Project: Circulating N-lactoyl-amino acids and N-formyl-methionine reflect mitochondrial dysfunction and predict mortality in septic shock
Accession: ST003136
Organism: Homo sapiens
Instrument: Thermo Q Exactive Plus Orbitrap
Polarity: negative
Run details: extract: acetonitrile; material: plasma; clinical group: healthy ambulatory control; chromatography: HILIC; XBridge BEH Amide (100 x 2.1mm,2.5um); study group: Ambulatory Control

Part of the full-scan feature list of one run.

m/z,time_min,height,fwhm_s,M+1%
157.087,4.15,1.4e5,11,-
279.098,4.15,1.3e5,7,-
218.049,4.15,1.1e5,8,-
328.151,4.15,1.1e5,5,-
296.044,4.15,1.0e5,6,-
246.075,4.15,8.7e4,8,-
75.009,4.16,7.4e5,15,-
205.078,4.16,4.1e5,6,-
202.068,4.16,4.0e5,7,-
200.061,4.16,3.3e5,9,-
117.056,4.16,2.5e5,9,-
151.990,4.16,8.5e4,8,-
171.947,4.16,6.4e4,13,-
169.929,4.20,4.8e4,6,-
290.068,4.22,3.4e5,5,-
287.058,4.22,3.4e5,5,-
221.006,4.22,3.0e5,7,-
174.017,4.22,2.3e5,6,-
326.760,4.22,9.7e4,11,-
328.757,4.22,8.7e4,7,-
137.892,4.22,8.1e4,23,-
286.772,4.22,7.9e4,7,-
282.778,4.22,7.7e4,12,-
386.715,4.22,7.0e4,7,-
200.986,4.22,6.3e4,11,-
132.027,4.22,5.5e4,13,-
226.817,4.22,3.8e4,7,-
116.072,4.24,6.5e5,6,-
208.935,4.24,5.0e5,6,-
119.947,4.24,4.3e5,8,-
158.082,4.24,3.9e5,6,-
268.801,4.24,3.5e5,12,-
133.051,4.24,3.0e5,7,-
99.009,4.24,2.8e5,7,-
270.798,4.24,2.8e5,11,-
159.077,4.24,2.8e5,5,-
190.072,4.24,2.2e5,5,-
173.057,4.24,2.1e5,5,-
330.919,4.24,1.9e5,6,-
146.966,4.24,1.8e5,8,-
223.097,4.24,1.5e5,6,-
167.932,4.24,1.4e5,13,-
186.077,4.24,1.4e5,5,-
312.909,4.24,1.3e5,5,-
115.921,4.24,1.1e5,6,-
293.014,4.24,1.0e5,5,-
332.916,4.24,9.9e4,5,-
228.064,4.24,8.0e4,4,-
294.156,4.24,7.8e4,5,-
100.946,4.24,7.6e4,27,-
231.135,4.24,7.5e4,6,-
272.795,4.24,6.9e4,7,-
103.044,4.24,6.8e4,5,-
250.982,4.24,6.5e4,6,-
324.763,4.24,6.5e4,7,-
251.129,4.24,5.9e4,7,-
371.105,4.24,5.7e4,8,-
294.993,4.24,4.9e4,7,-
103.006,4.24,4.9e4,6,-
342.733,4.24,4.6e4,7,-
132.921,4.24,4.6e4,22,-
127.040,4.24,4.0e4,22,-
113.061,4.24,3.9e4,19,-
170.057,4.24,3.6e4,7,-
122.033,4.24,3.4e4,30,-
252.979,4.24,3.2e4,21,-
539.250,4.26,7.8e5,8,29
212.091,4.26,5.0e5,7,-
98.949,4.26,2.5e5,44,-
210.932,4.26,2.1e5,6,-
170.080,4.26,1.3e5,7,-
240.037,4.26,1.1e5,6,-
284.775,4.26,1.1e5,11,-
155.866,4.26,1.1e5,10,-
292.926,4.26,9.1e4,5,-
166.984,4.26,7.4e4,41,-
229.049,4.26,7.4e4,5,-
99.926,4.26,5.5e4,19,-
227.202,4.26,5.5e4,18,-
317.039,4.26,5.3e4,5,-
102.038,4.26,5.3e4,49,-
316.890,4.26,3.8e4,19,-
185.082,4.26,3.0e4,36,-
91.051,4.28,4.0e5,6,-
257.819,4.28,3.9e5,13,-
255.822,4.28,3.9e5,11,-
541.267,4.28,2.3e5,7,41
103.015,4.28,1.9e5,6,-
233.078,4.28,1.6e5,6,-
128.072,4.28,1.3e5,11,-
259.816,4.28,1.3e5,12,-
143.046,4.28,1.3e5,7,-
172.958,4.28,9.0e4,10,-
296.074,4.28,7.7e4,7,-
99.958,4.28,7.4e4,9,-
129.092,4.28,6.9e4,53,-
123.020,4.28,3.9e4,31,-
153.031,4.30,4.8e5,7,7
306.058,4.30,2.2e5,6,-
253.108,4.30,1.6e5,6,-
231.068,4.30,8.8e4,5,-
172.062,4.30,8.5e4,7,-
279.039,4.30,7.7e4,6,-
328.040,4.30,6.8e4,6,-
252.064,4.30,6.3e4,10,-
271.155,4.30,6.0e4,5,-
239.129,4.30,5.8e4,12,-
188.010,4.30,5.8e4,5,-
223.009,4.30,5.6e4,6,-
183.041,4.30,3.9e4,5,-
125.036,4.30,3.5e4,33,-
561.232,4.30,3.3e4,10,-
122.036,4.30,3.0e4,34,-
176.047,4.30,2.9e4,10,-
301.021,4.32,3.9e5,7,-
217.053,4.32,3.6e5,9,-
220.063,4.32,3.3e5,9,-
327.024,4.32,2.0e5,6,-
303.018,4.32,1.2e5,7,-
356.892,4.32,1.1e5,11,-
219.066,4.32,8.9e4,9,-
216.056,4.32,7.9e4,9,-
358.980,4.32,7.4e4,5,-
265.044,4.32,7.2e4,6,-
244.060,4.32,6.3e4,5,-
329.021,4.32,6.3e4,6,-
117.929,4.32,5.9e4,24,-
183.098,4.32,5.3e4,9,-
115.004,4.32,4.8e4,48,-
418.845,4.32,3.2e4,9,-
85.005,4.34,7.7e5,7,-
184.013,4.34,2.4e5,9,-
298.933,4.34,2.2e5,10,-
96.021,4.34,2.2e5,10,-
427.085,4.34,2.2e5,5,-
175.018,4.34,2.0e5,6,-
446.980,4.34,1.5e5,6,-
384.080,4.34,1.2e5,5,-
358.889,4.34,1.0e5,9,-
449.068,4.34,8.4e4,5,-
200.104,4.34,6.2e4,10,-
157.062,4.34,5.8e4,17,-
448.977,4.34,5.5e4,5,-
204.998,4.34,5.2e4,10,-
504.939,4.34,5.1e4,5,-
416.848,4.34,4.9e4,7,-
119.040,4.34,4.8e4,10,-
158.939,4.34,4.2e4,15,-
322.978,4.34,3.5e4,9,-
360.886,4.34,3.5e4,7,-
282.941,4.34,3.2e4,7,-
374.863,4.34,3.1e4,6,-
372.866,4.34,2.8e4,9,-
254.080,4.36,7.2e5,6,11
140.010,4.36,7.1e5,9,-
240.975,4.36,6.5e5,9,5
139.026,4.36,4.2e5,9,-
389.022,4.36,3.7e5,6,-
97.005,4.36,2.6e5,9,-
281.099,4.36,1.5e5,6,-
300.930,4.36,1.4e5,11,-
367.039,4.36,1.4e5,6,-
613.359,4.36,1.2e5,6,-
300.952,4.36,1.1e5,7,-
276.062,4.36,1.0e5,5,-
322.077,4.36,8.2e4,7,-
184.073,4.36,8.2e4,5,-
267.994,4.36,7.9e4,10,-
244.083,4.36,7.5e4,6,-
265.019,4.36,4.9e4,7,-
197.969,4.36,3.0e4,5,-
316.904,4.36,2.8e4,6,-
146.046,4.38,4.3e5,6,-
134.897,4.38,4.8e4,15,-
122.000,4.38,4.4e4,13,-
218.997,4.38,4.0e4,5,-
237.113,4.38,3.8e4,5,-
216.088,4.41,4.9e5,6,12
144.030,4.41,1.3e5,6,-
176.994,4.41,9.3e4,13,-
221.077,4.41,8.0e4,5,-
225.113,4.41,7.3e4,7,-
218.067,4.41,6.8e4,6,-
261.029,4.41,6.5e4,5,-
562.171,4.41,4.9e4,5,-
300.039,4.41,4.1e4,10,-
138.023,4.43,7.4e5,6,-
194.906,4.43,4.1e5,18,-
158.082,4.43,3.3e5,7,-
219.078,4.43,2.4e5,7,-
131.084,4.43,1.8e5,4,-
195.982,4.43,1.2e5,6,-
415.198,4.43,8.0e4,9,-
156.067,4.43,6.6e4,9,-
195.906,4.43,6.5e4,18,-
174.077,4.43,5.3e4,6,-
197.979,4.43,4.2e4,6,-
236.953,4.43,4.0e4,15,-
209.934,4.43,2.9e4,7,-
208.935,4.45,3.6e5,11,-
